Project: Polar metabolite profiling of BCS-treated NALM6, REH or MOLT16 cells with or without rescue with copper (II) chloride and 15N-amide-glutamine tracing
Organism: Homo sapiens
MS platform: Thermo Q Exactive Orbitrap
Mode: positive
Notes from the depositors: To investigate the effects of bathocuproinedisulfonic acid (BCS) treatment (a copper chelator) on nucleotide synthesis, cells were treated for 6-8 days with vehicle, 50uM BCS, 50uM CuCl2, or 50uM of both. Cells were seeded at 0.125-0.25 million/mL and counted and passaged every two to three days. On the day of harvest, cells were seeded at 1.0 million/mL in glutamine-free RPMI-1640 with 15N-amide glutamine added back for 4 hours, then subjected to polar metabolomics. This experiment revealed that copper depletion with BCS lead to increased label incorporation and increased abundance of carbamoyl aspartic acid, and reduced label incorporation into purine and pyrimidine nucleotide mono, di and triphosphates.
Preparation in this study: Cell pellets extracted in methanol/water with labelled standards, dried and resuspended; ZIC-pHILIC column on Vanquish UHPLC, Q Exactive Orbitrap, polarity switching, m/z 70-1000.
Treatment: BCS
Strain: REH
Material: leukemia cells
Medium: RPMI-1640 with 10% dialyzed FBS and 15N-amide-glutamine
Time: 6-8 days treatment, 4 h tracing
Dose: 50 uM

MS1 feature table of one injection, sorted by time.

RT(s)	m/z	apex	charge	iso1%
408	177.114	8.3e4	-	-
408	133.061	8.2e4	-	-
410	134.081	1.1e5	-	-
410	246.108	7.7e4	-	-
411	437.079	8.5e4	-	-
411	150.076	8.5e4	-	-
411	82.053	8.4e4	-	-
414	125.084	7.2e5	-	-
414	178.123	2.0e5	-	-
414	194.118	7.8e4	-	-
415	278.086	4.0e5	-	-
415	300.068	2.7e5	-	-
415	260.076	2.3e5	-	-
415	258.071	2.1e5	-	-
415	182.045	1.7e5	-	-
415	200.056	1.3e5	-	-
415	102.128	1.1e5	-	-
415	349.123	1.0e5	-	-
415	557.116	9.5e4	-	-
415	234.077	9.0e4	-	-
417	438.123	1.4e5	-	-
417	410.100	9.5e4	-	-
417	292.113	8.4e4	-	-
420	355.146	1.9e5	-	-
421	397.144	6.9e5	1	15
421	231.110	3.5e5	-	-
421	90.091	3.3e5	-	-
421	124.083	2.7e5	-	-
421	113.108	9.6e4	-	-
421	722.506	9.0e4	-	-
423	255.097	3.1e5	-	-
423	247.109	2.6e5	-	-
423	440.942	2.5e5	-	-
423	120.101	1.1e5	-	-
423	146.062	9.5e4	-	-
424	224.039	2.9e5	-	-
424	804.939	1.2e5	-	-
424	132.095	1.0e5	-	-
424	166.052	9.6e4	-	-
424	223.043	9.0e4	-	-
424	367.133	7.8e4	-	-
426	721.503	1.7e5	-	-
426	457.303	1.1e5	-	-
426	396.160	1.0e5	-	-
426	161.165	1.0e5	-	-
427	103.039	5.3e5	-	-
427	220.095	3.1e5	-	-
427	173.202	2.7e5	-	-
427	206.078	2.4e5	-	-
427	85.028	2.3e5	-	-
427	436.142	1.9e5	-	-
427	183.062	1.7e5	-	-
427	408.970	1.6e5	-	-
427	121.063	1.4e5	-	-
427	302.242	1.3e5	-	-
427	167.049	1.2e5	-	-
427	176.140	9.0e4	-	-
427	215.012	8.9e4	-	-
427	222.055	8.8e4	-	-
427	383.101	8.8e4	-	-
429	165.051	9.0e5	-	-
429	197.001	8.8e5	1	6
429	181.029	4.0e5	-	-
429	155.974	1.9e5	-	-
429	140.002	1.6e5	-	-
429	124.024	1.3e5	-	-
429	338.088	9.2e4	-	-
429	569.955	9.0e4	-	-
432	295.052	3.1e5	-	-
432	393.149	9.7e4	-	-
432	158.165	9.1e4	-	-
433	84.045	9.0e5	-	-
433	100.112	7.1e5	-	-
433	116.066	5.3e5	-	-
433	77.091	3.8e5	-	-
433	72.081	2.9e5	-	-
435	166.098	6.0e5	-	-
435	116.074	4.7e5	-	-
435	116.076	2.5e5	-	-
435	190.084	1.5e5	-	-
435	346.123	1.3e5	-	-
435	424.080	1.1e5	-	-
435	205.118	1.1e5	-	-
435	297.107	1.1e5	-	-
436	124.063	7.6e5	-	-
436	358.123	7.5e5	1	18
436	271.092	6.6e5	-	-
436	452.075	5.4e5	-	-
436	454.054	5.2e5	1	23
436	75.076	5.0e5	-	-
436	347.107	4.1e5	-	-
436	243.097	3.9e5	-	-
436	525.147	3.8e5	1	26
436	259.092	3.7e5	-	-
436	227.066	3.4e5	-	-
436	117.068	3.3e5	-	-
436	361.123	3.3e5	-	-
436	386.118	3.1e5	-	-
436	298.052	2.8e5	-	-
436	359.107	2.8e5	-	-
436	121.040	2.7e5	-	-
436	214.032	2.6e5	-	-
436	109.040	2.5e5	-	-
436	241.154	2.5e5	-	-
436	286.102	2.5e5	-	-
436	311.107	2.4e5	-	-
436	417.113	2.4e5	-	-
436	329.097	2.2e5	-	-
436	350.058	2.2e5	-	-
436	272.087	2.2e5	-	-
436	241.081	1.9e5	-	-
436	447.135	1.9e5	-	-
436	521.098	1.8e5	-	-
436	253.081	1.8e5	-	-
436	143.045	1.6e5	-	-
436	268.092	1.4e5	-	-
436	772.062	1.4e5	-	-
436	217.118	1.4e5	-	-
436	121.076	1.3e5	-	-
436	243.110	1.3e5	-	-
436	468.070	1.3e5	-	-
436	181.061	1.2e5	-	-
436	376.133	1.2e5	-	-
436	125.035	1.2e5	-	-
436	228.098	1.2e5	-	-
436	227.103	1.1e5	-	-
436	272.123	1.1e5	-	-
436	470.139	1.0e5	-	-
436	216.098	9.4e4	-	-
436	359.253	8.7e4	-	-
436	166.061	8.5e4	-	-
436	354.102	8.2e4	-	-
438	217.082	8.8e5	-	-
438	202.071	8.5e5	-	-
438	289.102	7.3e5	-	-
438	344.107	7.2e5	-	-
438	282.082	6.8e5	-	-
438	297.068	5.8e5	1	13
438	158.027	5.6e5	-	-
438	433.108	5.6e5	-	-
438	371.053	5.6e5	-	-
438	130.050	5.5e5	-	-
438	213.087	5.4e5	-	-
438	305.097	5.1e5	-	-
438	149.071	4.6e5	-	-
438	195.077	4.6e5	-	-
438	325.063	4.5e5	-	-
438	415.097	4.2e5	-	-
438	328.076	4.1e5	-	-
438	272.076	3.8e5	-	-
438	121.081	3.3e5	-	-
438	258.060	3.2e5	-	-
438	284.076	3.0e5	-	-
438	377.118	3.0e5	-	-
438	367.004	3.0e5	-	-
438	319.064	2.9e5	-	-
438	199.072	2.9e5	-	-
438	183.077	2.8e5	-	-
438	385.086	2.8e5	-	-
438	317.096	2.7e5	-	-
438	201.051	2.6e5	-	-
438	190.108	2.6e5	-	-
438	425.139	2.6e5	-	-
438	187.108	2.5e5	-	-
438	415.080	2.5e5	-	-
438	186.040	2.5e5	-	-
438	258.072	2.4e5	-	-
438	391.134	2.3e5	-	-
438	313.065	2.1e5	-	-
438	409.084	2.0e5	-	-
438	128.034	2.0e5	-	-
438	315.081	2.0e5	-	-
438	341.096	2.0e5	-	-
438	318.080	1.8e5	-	-
438	226.071	1.8e5	-	-
438	357.091	1.7e5	-	-
438	308.096	1.7e5	-	-
438	238.082	1.6e5	-	-
438	310.066	1.6e5	-	-
438	375.101	1.6e5	-	-
438	255.061	1.6e5	-	-
438	269.076	1.5e5	-	-
438	343.112	1.5e5	-	-
438	299.084	1.5e5	-	-
438	137.035	1.4e5	-	-
438	328.112	1.3e5	-	-
438	301.102	1.3e5	-	-
438	316.112	1.2e5	-	-
438	333.092	1.2e5	-	-
438	317.085	1.2e5	-	-
438	151.050	1.2e5	-	-
438	264.071	1.1e5	-	-
438	373.122	1.1e5	-	-
438	335.107	1.0e5	-	-
438	398.117	9.8e4	-	-
438	374.118	9.3e4	-	-
438	369.091	8.4e4	-	-
438	274.091	8.2e4	-	-
438	288.118	7.6e4	-	-
439	306.081	8.4e5	1	13
439	146.027	4.4e5	-	-
439	155.045	4.1e5	-	-
439	228.050	2.9e5	-	-
439	274.080	2.7e5	-	-
439	363.038	1.9e5	-	-
439	302.097	1.8e5	-	-
439	340.112	1.8e5	-	-
439	423.048	1.7e5	-	-
439	98.047	1.7e5	-	-
439	403.079	1.5e5	-	-
439	395.128	1.4e5	-	-
439	427.097	1.4e5	-	-
439	311.086	1.3e5	-	-
439	515.060	1.3e5	-	-
439	329.060	1.1e5	-	-
439	231.061	1.1e5	-	-
439	241.045	1.1e5	-	-
439	195.061	1.0e5	-	-
439	233.065	1.0e5	-	-
439	315.118	9.6e4	-	-
439	150.055	8.5e4	-	-
441	116.075	5.8e5	-	-
441	538.005	4.8e5	1	32
441	117.068	3.6e5	-	-
441	278.099	3.2e5	-	-
441	116.037	2.7e5	-	-
441	399.102	2.6e5	-	-
441	383.053	2.1e5	-	-
441	421.144	1.7e5	-	-
441	248.095	1.5e5	-	-
441	438.123	1.5e5	-	-
441	372.138	1.4e5	-	-
441	307.112	1.4e5	-	-
441	434.128	1.4e5	-	-
441	317.046	1.1e5	-	-
441	118.050	9.7e4	-	-
441	193.061	9.7e4	-	-
442	153.114	9.1e5	-	-
442	151.098	8.2e5	-	-
442	111.092	6.8e5	-	-
442	110.071	5.7e5	-	-
442	130.098	4.3e5	-	-
442	97.076	4.2e5	-	-
442	146.081	4.2e5	-	-
442	184.061	4.1e5	-	-
442	76.039	4.0e5	-	-
442	142.098	3.6e5	-	-
442	175.072	3.6e5	-	-
442	124.050	3.3e5	-	-
442	320.077	3.0e5	-	-
442	87.055	2.7e5	-	-
442	128.082	2.6e5	-	-
442	242.066	2.6e5	-	-
442	115.087	2.3e5	-	-
442	99.092	2.2e5	-	-
442	181.109	1.9e5	-	-
442	158.093	1.8e5	-	-
442	328.063	1.8e5	-	-
442	109.076	1.8e5	-	-
442	169.109	1.7e5	-	-
442	167.129	1.6e5	-	-
442	155.129	1.5e5	-	-
442	176.093	1.3e5	-	-
442	329.004	1.1e5	-	-
444	137.082	8.2e5	-	-
444	99.055	7.2e5	-	-
444	122.072	5.7e5	-	-
444	165.114	3.3e5	-	-
444	194.103	1.8e5	-	-
444	156.113	8.8e4	-	-
445	124.082	5.8e5	-	-
447	156.077	5.0e5	-	-
447	98.047	3.3e5	-	-
447	82.053	1.8e5	-	-
447	173.045	1.4e5	-	-
447	232.093	1.1e5	-	-
447	196.072	1.1e5	-	-
447	417.004	7.7e4	-	-
448	384.152	4.0e5	-	-
448	261.107	3.5e5	-	-
448	211.071	2.4e5	-	-
448	786.159	2.3e5	-	-
448	289.072	2.2e5	-	-
448	174.998	1.2e5	-	-
448	140.118	1.2e5	-	-
448	390.102	1.0e5	-	-
448	333.128	8.7e4	-	-
448	87.044	8.1e4	-	-
449	130.068	9.0e5	-	-
449	115.039	8.8e5	-	-
449	123.044	8.3e5	-	-
449	187.072	7.7e5	-	-
449	192.087	7.0e5	-	-
449	304.065	6.9e5	-	-
449	220.082	5.9e5	-	-
449	308.133	5.4e5	1	15
449	138.103	4.3e5	-	-
449	119.049	4.1e5	-	-
449	227.055	4.0e5	-	-
449	147.044	3.5e5	-	-
449	228.062	3.1e5	-	-
449	197.045	2.7e5	-	-
449	169.061	2.5e5	-	-
449	390.119	2.5e5	-	-
449	279.058	2.1e5	-	-
449	290.086	2.0e5	-	-
449	150.103	1.9e5	-	-
449	367.048	1.8e5	-	-
449	209.045	1.8e5	-	-
449	183.029	1.6e5	-	-
449	141.018	1.6e5	-	-
449	379.106	1.6e5	-	-
449	118.065	1.5e5	-	-
449	173.082	1.4e5	-	-
449	128.071	1.3e5	-	-
449	257.089	1.3e5	-	-
449	279.070	1.2e5	-	-
449	189.124	1.2e5	-	-
449	190.050	1.1e5	-	-
449	381.044	1.1e5	-	-
449	143.034	1.1e5	-	-
449	167.034	1.0e5	-	-
449	88.022	1.0e5	-	-
449	134.071	9.7e4	-	-
449	380.166	8.2e4	-	-
451	206.102	7.7e5	1	14
451	111.092	6.3e5	-	-
451	454.177	6.3e5	-	-
451	444.149	6.0e5	1	24
451	127.076	4.9e5	-	-
451	156.074	4.4e5	-	-
451	139.098	2.3e5	-	-
451	135.081	1.9e5	-	-
451	261.060	1.7e5	-	-
451	155.034	1.7e5	-	-
451	148.087	1.6e5	-	-
451	144.096	1.5e5	-	-
451	301.031	1.2e5	-	-
451	149.045	1.2e5	-	-
451	234.077	1.0e5	-	-
451	91.054	8.8e4	-	-
451	127.098	8.0e4	-	-
452	75.055	2.2e5	-	-
452	116.082	1.9e5	-	-
452	115.050	1.6e5	-	-
452	193.109	9.3e4	-	-
454	111.067	7.4e5	-	-
454	220.094	6.7e5	-	-
454	321.128	5.6e5	-	-
454	72.068	5.1e5	-	-
454	112.051	4.8e5	-	-
454	97.064	4.1e5	-	-
454	99.068	3.9e5	-	-
454	265.079	3.5e5	-	-
454	111.079	3.3e5	-	-
454	113.071	3.3e5	-	-
454	96.068	2.7e5	-	-
454	141.085	2.1e5	-	-
454	107.061	1.5e5	-	-
454	176.106	1.4e5	-	-
454	84.056	1.4e5	-	-
454	120.056	1.3e5	-	-
454	108.056	1.0e5	-	-
454	290.240	1.0e5	-	-
454	433.330	9.9e4	-	-
454	194.093	8.3e4	-	-
455	166.109	6.5e5	-	-
455	202.109	6.5e5	-	-
455	125.082	6.3e5	-	-
455	197.104	4.5e5	-	-
455	161.082	3.8e5	-	-
455	136.087	3.1e5	-	-
455	150.076	2.9e5	-	-
455	113.108	1.6e5	-	-
455	220.119	1.5e5	-	-
455	114.103	9.8e4	-	-
455	102.091	9.5e4	-	-
455	163.112	8.6e4	-	-
457	124.124	4.6e5	-	-
457	138.076	8.8e4	-	-
458	428.092	2.4e5	-	-
458	377.087	1.0e5	-	-
458	302.086	1.0e5	-	-
461	86.060	1.8e5	-	-
463	201.051	7.3e5	-	-
463	153.066	4.6e5	-	-
463	215.102	3.0e5	-	-
463	200.103	1.4e5	-	-
463	232.129	1.3e5	-	-
463	438.059	1.1e5	-	-
463	150.027	1.0e5	-	-
463	243.135	9.5e4	-	-
463	183.124	9.4e4	-	-
463	175.098	8.5e4	-	-
464	160.133	6.6e5	-	-
464	292.102	5.9e5	1	13
464	99.068	2.7e5	-	-
464	190.091	2.3e5	-	-
464	124.095	2.2e5	-	-
464	96.056	2.0e5	-	-
